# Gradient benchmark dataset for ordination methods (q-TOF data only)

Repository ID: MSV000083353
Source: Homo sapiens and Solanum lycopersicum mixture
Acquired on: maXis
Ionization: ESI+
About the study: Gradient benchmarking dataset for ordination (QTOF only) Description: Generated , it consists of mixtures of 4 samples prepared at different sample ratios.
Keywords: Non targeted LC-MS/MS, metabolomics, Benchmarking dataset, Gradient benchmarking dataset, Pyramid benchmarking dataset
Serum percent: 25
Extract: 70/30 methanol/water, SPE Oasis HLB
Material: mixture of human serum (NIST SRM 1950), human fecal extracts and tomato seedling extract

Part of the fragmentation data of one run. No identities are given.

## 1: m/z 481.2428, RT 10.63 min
4 to 15%: 174.9910	425.1858	243.0085	189.0036	203.0136	201.0062	304.1281	170.9944	218.9807	166.9981	275.0915	332.1527	181.0318	154.9989	97.0287	426.1882	144.9926	156.9975	168.9807	185.0082	128.9854	198.0065	229.0372
over 50%: 481.2485

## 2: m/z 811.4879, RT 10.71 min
up to 4%: 809.5198	534.2739	338.2761	809.5869	243.0862	552.2852	335.2570	203.1421	808.5369	686.4909	244.1329	451.2701	82.9463	277.0208	257.1883	439.3093	653.4453	184.0083
4 to 15%: 533.2668	315.1967	520.3015	185.0780
15 to 50%: 519.2974
over 50%: 811.4991	184.0723

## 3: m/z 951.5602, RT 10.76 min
up to 4%: 194.9949	696.3263	316.1958	315.1931	133.1016	367.2000
4 to 15%: 811.4988	812.5366	813.4945	659.3547	695.3220	219.1729
over 50%: 951.5629

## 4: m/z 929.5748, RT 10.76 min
4 to 15%: 276.2038	220.1779	589.4698	350.2302	257.1941	133.0997	653.3021	163.1082	313.2148	119.0906	240.1828	179.1393	203.1385	811.5038	102.0904	588.3521	587.3532	811.5521	215.1812	147.1159	134.1059	293.2167
15 to 50%: 314.2700
over 50%: 219.1731	587.4688	313.2746	349.2355	275.2017	588.4733

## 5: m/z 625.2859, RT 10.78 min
up to 4%: 475.9929	541.0095	455.9893	413.9767
4 to 15%: 545.2535	605.2758	623.2866	477.9898	546.2588	573.2501	558.0146	393.9692
15 to 50%: 623.0319	540.0061
over 50%: 622.0288

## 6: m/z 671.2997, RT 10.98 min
4 to 15%: 313.2705	509.2603	507.2646	569.2769	671.3096	537.2606	565.2484	568.2759	522.2607	613.2842	524.2401	597.2893	479.2472	462.2369	543.4016
15 to 50%: 628.3162	508.2838	524.2843	596.2980	535.2671	640.2889	567.2874	536.2751	523.2726	540.3105	553.2756	526.2907	539.3027
over 50%: 611.2869	551.2597	627.3167	639.2783	525.2841	552.2696	612.2866	595.2875

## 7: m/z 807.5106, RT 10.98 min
up to 4%: 549.1549	273.1834	609.4471	244.1281	95.0851	803.5051	495.2876
4 to 15%: 551.2752	805.4944
15 to 50%: 497.3066
over 50%: 184.0722	807.5210

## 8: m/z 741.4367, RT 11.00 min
4 to 15%: 184.0719	231.1710	308.2328	277.2181	351.2274	611.4202	631.4515	647.4445	493.2655	249.1481	161.1309	145.0977	177.0922	164.1228	165.0387	492.1912	580.4117
15 to 50%: 630.4368	277.1795	295.1884	307.2285	613.4546
over 50%: 491.2617	629.4426	492.2660

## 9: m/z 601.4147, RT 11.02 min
4 to 15%: 137.0932	287.1989	207.1391	247.1709	181.1247	171.1148	325.2174	440.2858	352.2369	133.0996	211.1468	159.1171	161.1295	151.0739	197.1305	187.1493	147.0818	105.0680	313.2097	183.1190	204.1453	427.2808	123.0801	312.2083	175.1477	119.0830	185.1311	234.1608
15 to 50%: 203.1424	222.1572	145.0995	157.0993	299.2007	340.2393
over 50%: 221.1532	165.0900

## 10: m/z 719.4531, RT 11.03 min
4 to 15%: 184.0681	557.4232	278.1726	313.2744	351.2149	469.2705	149.1279	109.1000	187.1432	213.1602	259.1696	169.0273	528.5153	146.1036	173.1246	149.0992	95.0800	131.0874	558.4271	181.1241	185.1316	163.1143
15 to 50%: 137.0585	231.1751	590.4474	249.1847	308.2314	215.1766	135.1151	147.1151	121.0983	233.1910	133.0994
over 50%: 277.1798	307.2260	589.4462

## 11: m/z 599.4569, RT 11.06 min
4 to 15%: 163.1122	187.1109	175.1490	95.0822	183.1174	121.0997	149.0920	234.1594	440.2896
15 to 50%: 203.1428	145.1002	147.0815	352.2405	157.1004	247.1706	160.0878	599.4561	222.1576	287.2008	159.1137	109.1011	181.1180	133.0993	299.1974	207.1388	119.0839	286.1877	185.1308	173.1307	209.1305	151.0726	131.0828	171.1145	300.2059
over 50%: 221.1540	165.0900

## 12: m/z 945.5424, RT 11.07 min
15 to 50%: 148.1528	307.1803
over 50%: 667.3242	681.3454	668.3128	682.3649

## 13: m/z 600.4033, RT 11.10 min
4 to 15%: 151.0740	107.0847	139.1096	187.1452	171.1168	133.1003	234.1606	185.1349	286.1911	95.0845	147.0829	172.1185	159.1173	160.0848	195.1363	105.0685	175.1105	119.0834	352.2378	161.1307	281.1880	163.1085	189.1254	247.1660	365.2453	191.1389	287.2021
15 to 50%: 145.1005	181.1223	299.1988	157.0993	183.1141	203.1442	222.1562
over 50%: 221.1538	165.0904

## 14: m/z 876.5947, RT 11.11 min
up to 4%: 437.1692
4 to 15%: 280.2655	517.4857	233.2265	518.4832	250.2550	504.4747	858.5956	519.4883	696.5375	535.4925	283.0294	264.2478	272.2540
15 to 50%: 263.2533	516.4778	534.4809
over 50%: 262.2514

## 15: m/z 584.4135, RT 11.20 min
15 to 50%: 211.1456	352.2390	119.0830	171.1167	504.3632	173.1322	157.0993	133.1005	159.1178	165.0878	365.2455	353.2477	185.1305	203.1395	558.0237	147.0796	223.1462	287.2007	491.3494	261.1840	146.1046	209.1298	197.1360	144.0915	187.1512	121.1018	161.1317	582.4684	147.1164	204.1496	207.1386	172.1216	151.0770	266.2019
over 50%: 221.1527	145.1002

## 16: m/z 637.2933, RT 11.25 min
up to 4%: 515.2460	578.2759	531.2375	476.2257	550.2814
4 to 15%: 588.2712	503.2412	549.2858	561.2759	504.2495	473.2319	577.2776	621.3035	459.2264	619.2219	421.2318
15 to 50%: 560.2707	587.2624	620.2921
over 50%: 559.2702	637.3000	619.2882

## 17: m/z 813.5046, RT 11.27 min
up to 4%: 336.2608	317.2128
4 to 15%: 519.2919	535.2879	185.0748	520.2966	536.2864	521.2943
over 50%: 813.5132	184.0729

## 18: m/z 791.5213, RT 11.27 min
up to 4%: 611.3815	119.0662	109.0974	199.1515	203.1780
4 to 15%: 278.2199	163.1452	259.2042	147.1166	333.2419	121.1011	161.1303	145.0997	135.1145	159.1154	149.1333	133.0996	91.0504	105.0703	179.1367	213.1503	352.2599	260.2044	79.0537	201.1642	107.0821	242.1962	421.2575	261.2206
15 to 50%: 277.2147	351.2526	611.4716	336.2593	612.4737	184.0715
over 50%: 335.2574

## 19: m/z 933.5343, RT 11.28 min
15 to 50%: 590.4651	305.9774	242.8212	348.0960	95.0852
over 50%: 655.3310	313.2809	681.3452	589.4822	493.2784	319.2269	277.2198

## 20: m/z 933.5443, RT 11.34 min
up to 4%: 314.2738	656.3409	179.1407	682.3468	771.5049	629.2743	259.2039	630.2702	150.1093	352.2508	772.5114	607.2919	161.1318	305.9868	215.0983	180.1482	237.1116	333.2384	207.1327	261.2167	607.2493	658.3195	203.1829	278.2182	659.3616	631.2820
4 to 15%: 589.4849	313.2744	655.3279	277.2156	681.3407	351.2512	590.4840
over 50%: 933.5530

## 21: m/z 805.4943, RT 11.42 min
15 to 50%: 342.2790	185.0802	497.3103	550.2607	549.2603	498.3119	551.2639
over 50%: 184.0716	217.1148

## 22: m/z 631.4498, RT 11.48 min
4 to 15%: 147.1146	231.1730	359.0614	361.0136	268.9924	304.0219	517.3835	303.0289	520.4094	358.0650	139.0761	165.0885	297.0767
15 to 50%: 225.0421	285.0087	519.4061	300.0595	357.0689	277.1805	137.0599	359.0312	224.0611	207.1356	286.0143	301.0611	360.0274	171.1124	371.1043	266.9988	167.0551	227.0393	281.1736
over 50%: 355.0700	223.0639	356.0692	299.0599

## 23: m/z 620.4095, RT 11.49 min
up to 4%: 290.9286	287.9465	329.9587	311.9474	395.9650	291.9397	411.9813
4 to 15%: 415.9740	413.9765	541.0108	331.9547	351.9571	457.9830	289.9422	373.9633	478.9880	353.9550	559.0180	269.9368
15 to 50%: 477.9896	558.0173	393.9699	475.9941	455.9888
over 50%: 540.0062

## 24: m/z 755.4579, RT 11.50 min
up to 4%: 492.2677
4 to 15%: 491.2601	505.2779	629.4453
15 to 50%: 755.4677
over 50%: 184.0730

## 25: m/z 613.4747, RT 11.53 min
4 to 15%: 521.4415	123.1128	185.1291	355.0657	285.0119	107.0850	299.2379	189.1673	163.1475	131.0833	203.1806	213.1601	595.4882	596.4755	91.0562	285.2214	317.2466	595.4584	356.0726	262.2242	229.1946	149.1300
15 to 50%: 261.2198	337.2732	173.1315	259.2041	159.1163	161.1313	135.1129	109.0983	145.0991	201.1631	133.0994	336.2636
over 50%: 613.4807	335.2565

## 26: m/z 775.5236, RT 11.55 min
up to 4%: 319.2249	105.0687	289.2174
4 to 15%: 613.4834	259.2045	333.2367	337.2691	109.0987	161.1314	135.1160	107.0835	159.1170	133.1005	614.4848	262.2249	147.1159	119.0843	387.2542	121.0995	173.1318	369.2449	187.1469	595.4753	243.2067	131.0854	95.0835	149.1309	145.0987	93.0707	301.2137	277.2186	163.1489	345.2457
15 to 50%: 261.2204	336.2622
over 50%: 335.2569

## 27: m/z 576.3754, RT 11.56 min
4 to 15%: 537.3085	89.0565	377.2130	333.1882	177.1156	570.3245	523.2814	181.0841	251.0396	237.1100	283.1764	293.1461	421.2505	105.0691
over 50%: 576.3826

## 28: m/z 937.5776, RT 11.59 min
up to 4%: 614.4880	596.4776	277.2147	127.0355	145.0492	135.1185	263.2363	161.1277	119.0841	317.2478	303.2332	423.2731
4 to 15%: 337.2720	595.4669	259.2076	173.1324	333.2433	159.1170	369.2390	147.1145	175.1503	121.1003	387.2541	479.2979	107.0851	109.0990	149.1295	243.2089	758.5244	163.0599	187.1433
15 to 50%: 336.2600	261.2216	613.4810
over 50%: 335.2586

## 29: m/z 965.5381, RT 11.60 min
4 to 15%: 659.3625	225.0386	833.4565	336.2570	333.1515	595.4788	95.0864	683.3683	336.1537	135.1138	683.3327	682.3453	339.1074	262.2183	406.1929	183.0651	337.2622	145.0476	91.0398	409.1881	832.4149	479.1941	338.1591	381.0323
15 to 50%: 831.4585	335.1490	261.2188	963.5810	332.1520	571.2320	832.4620	337.1539	497.3129
over 50%: 335.2569	961.5745	962.5812

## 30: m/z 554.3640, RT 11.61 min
over 50%: 133.0848	134.0931	194.1685	175.1465	233.1256	83.0461	109.0980	161.1362	111.0438	525.2861	293.1364	283.1826	107.0845	179.0372	209.1342	272.1531

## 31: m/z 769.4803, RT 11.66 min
4 to 15%: 337.2769	309.2438	599.4184	150.1358	243.0804	277.1807	611.4263	491.2670	179.1089	519.3042	478.3332
15 to 50%: 184.0710	767.4632
over 50%: 769.4830

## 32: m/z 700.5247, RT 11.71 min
up to 4%: 700.5270	95.0811	255.1167	113.0587	504.4112	333.2903
4 to 15%: 520.4660	219.2085	184.0729	121.0990	503.4694	575.4971	272.2539	231.2012	504.4662	263.2471	147.0825	221.1142	280.2620	682.5253	237.2150	121.0624
15 to 50%: 262.2521	236.2409	266.2464	502.4656	249.2399
over 50%: 248.2365

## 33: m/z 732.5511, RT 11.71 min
4 to 15%: 249.1842	299.2741	316.2818	277.1754	535.5023	245.2276	137.0950	344.2792	135.1113	133.0999	105.0705	275.1994	314.2738	554.5178	161.1371	205.1950	137.0575	147.1140	119.0798	291.2047	536.5063	156.9613	231.1725
15 to 50%: 553.5020	298.2708	534.4888	184.0733	571.5131	570.5050	263.2366	272.2602	516.4713	281.2667
over 50%: 552.5009	280.2615	262.2537

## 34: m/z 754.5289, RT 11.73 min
4 to 15%: 627.4528	277.1818	626.4542	628.4608	313.2829	532.3976	752.3886	344.2934	531.3954	203.0532	185.0757	249.1876	149.0879	331.2631	193.1212	342.2792	260.2091	752.4373	181.0856	595.4825
over 50%: 184.0726

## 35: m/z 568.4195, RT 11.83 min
15 to 50%: 185.1314	171.1159	183.1161	211.1465	143.0838	169.0998	175.1475	147.1154	187.1479	105.0683	195.1163	338.2586	223.1475	121.1000	131.0843	186.1391	225.1632	146.1052	199.1461	191.1416	237.1634	107.0828	201.1637	198.1375	135.1157	196.1233	158.1067	172.1227
over 50%: 145.0995	197.1323	209.1313	173.1306	119.0841	157.0990	159.1162	133.0998

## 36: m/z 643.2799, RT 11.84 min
up to 4%: 119.0812
4 to 15%: 517.3834	109.0968	519.3674	159.1217
over 50%: 643.2873

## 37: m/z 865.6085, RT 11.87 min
over 50%: 109.1032	466.0553

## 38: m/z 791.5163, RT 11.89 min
up to 4%: 498.3123	536.2860	131.0914	185.0743	313.2727	335.2628	679.4383
4 to 15%: 621.3055	622.3231	317.2094	277.1729
15 to 50%: 497.3029	535.2871	184.0750
over 50%: 791.5244

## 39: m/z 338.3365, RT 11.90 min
4 to 15%: 181.1568	83.0845	184.1693	233.2255	198.1840	81.0679	100.1087	209.1919
15 to 50%: 93.0688	303.3046	111.1152	139.1106	296.3306	321.3138	142.1221	177.1638	163.1475	128.1053	191.1779	123.1154	153.1265	212.2006	205.1942	156.1373
over 50%: 121.0995	135.1151	149.1310	107.0836	95.0835	109.0993	100.0745	97.0995	97.0627	114.0893	111.0781	125.0945

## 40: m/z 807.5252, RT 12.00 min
up to 4%: 337.2734	135.1224	231.1762	361.1957	121.0977	317.2459	473.3211	124.9996	123.1176
4 to 15%: 336.2589	567.4422	233.1883	308.2325	215.1777	109.1009	417.2563	261.2220	133.1004	585.4514	306.2803	147.1126	119.0844	145.0988	213.1630	187.1447	107.0842	159.1160	259.2040	309.2428	163.1478	216.1864	185.0791	586.4543
15 to 50%: 335.2576
over 50%: 184.0718	307.2255
